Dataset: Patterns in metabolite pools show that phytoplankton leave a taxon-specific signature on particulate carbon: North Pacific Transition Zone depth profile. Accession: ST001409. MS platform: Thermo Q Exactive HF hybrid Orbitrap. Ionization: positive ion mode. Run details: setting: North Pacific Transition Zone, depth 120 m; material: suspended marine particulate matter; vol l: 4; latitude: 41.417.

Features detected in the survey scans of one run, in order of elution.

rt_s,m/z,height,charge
1238,289.984,3.4e4,-
1238,96.056,3.1e4,-
1238,60.064,5.7e4,-
1238,76.076,3.3e4,-
1238,732.854,3.1e4,-
1239,123.964,4.5e4,-
1239,128.071,3.1e4,-
1240,211.096,3.2e4,-
1241,817.822,3.0e4,-
1242,454.960,5.0e4,-
1243,199.180,3.7e4,-
1243,711.881,3.5e4,-
1246,710.879,3.5e4,-
1247,115.059,6.4e4,-
1248,144.102,3.6e4,-
1249,165.064,2.0e5,-
1249,124.076,3.3e4,-
1250,628.909,3.8e4,-
1250,137.056,3.1e4,-
1252,139.028,4.4e4,-
1252,141.000,4.3e4,-
1252,195.088,4.2e4,-
1252,223.096,3.6e4,-
1252,227.509,3.6e4,-
1252,213.094,3.1e4,-
1256,111.039,3.8e4,-
1257,183.035,5.0e4,-
1257,458.883,3.7e4,-
1258,65.012,3.1e4,-
1258,123.112,3.4e4,-
1259,164.178,3.3e4,-
1260,106.038,4.6e4,-
1260,140.015,3.2e4,-
1262,167.050,4.6e4,-
1264,193.066,3.9e4,-
1265,817.821,3.3e4,-
1266,115.061,3.8e4,-
1267,208.039,4.3e4,-
1267,126.077,3.3e4,-
1268,115.059,6.6e4,-
1268,227.511,3.7e4,-
1268,496.917,3.7e4,-
1268,324.846,6.0e4,-
1270,626.910,4.9e4,-
1271,312.016,3.7e4,-
1274,731.852,3.0e4,-
1275,108.081,3.5e4,-
1275,154.097,3.4e4,-
1277,142.048,5.4e4,-
1277,208.074,3.1e4,-
1278,256.263,3.3e4,-
1280,119.069,3.5e4,-
1281,143.055,8.4e4,-
1281,214.099,6.0e4,-
1281,153.091,3.2e4,-
1281,65.012,3.0e4,-
1282,456.884,3.1e4,-
1282,183.994,3.0e4,-
1283,270.279,3.1e4,-
1284,187.999,3.2e4,-
1287,257.150,3.4e4,-
1287,227.512,3.1e4,-
1288,480.940,3.2e4,-
1288,188.128,3.2e4,-
1288,76.076,3.0e4,-
1289,104.082,6.4e4,-
1289,108.081,3.0e4,-
1290,123.393,3.7e4,-
1290,326.844,3.3e4,-
1291,604.895,3.7e4,-
1294,277.199,3.5e4,-
1294,98.995,3.1e4,-
1295,155.107,3.5e4,-
1297,157.028,9.2e4,-
1297,139.028,4.5e4,-
1297,113.060,3.7e4,-
1298,121.966,8.5e4,-
1298,228.019,4.6e4,-
1298,650.883,4.1e4,-
1298,91.095,3.5e4,-
1301,605.893,3.6e4,-
1302,111.056,2.0e5,-
1302,183.035,4.9e4,-
1302,101.985,3.5e4,-
1302,137.071,3.1e4,-
1306,817.821,3.0e4,-
1307,139.028,3.5e4,-
1307,440.996,3.4e4,-
1307,711.880,3.1e4,-
1307,365.207,3.1e4,-
1308,122.689,3.9e4,-
1308,164.611,3.6e4,-
1310,142.071,3.5e4,-
1310,169.122,3.1e4,-
1311,604.895,3.0e4,-
1312,605.893,3.2e4,-
1314,272.009,3.0e4,-
1315,156.038,3.1e4,-
1315,153.039,3.0e4,-
1316,222.024,3.1e4,-
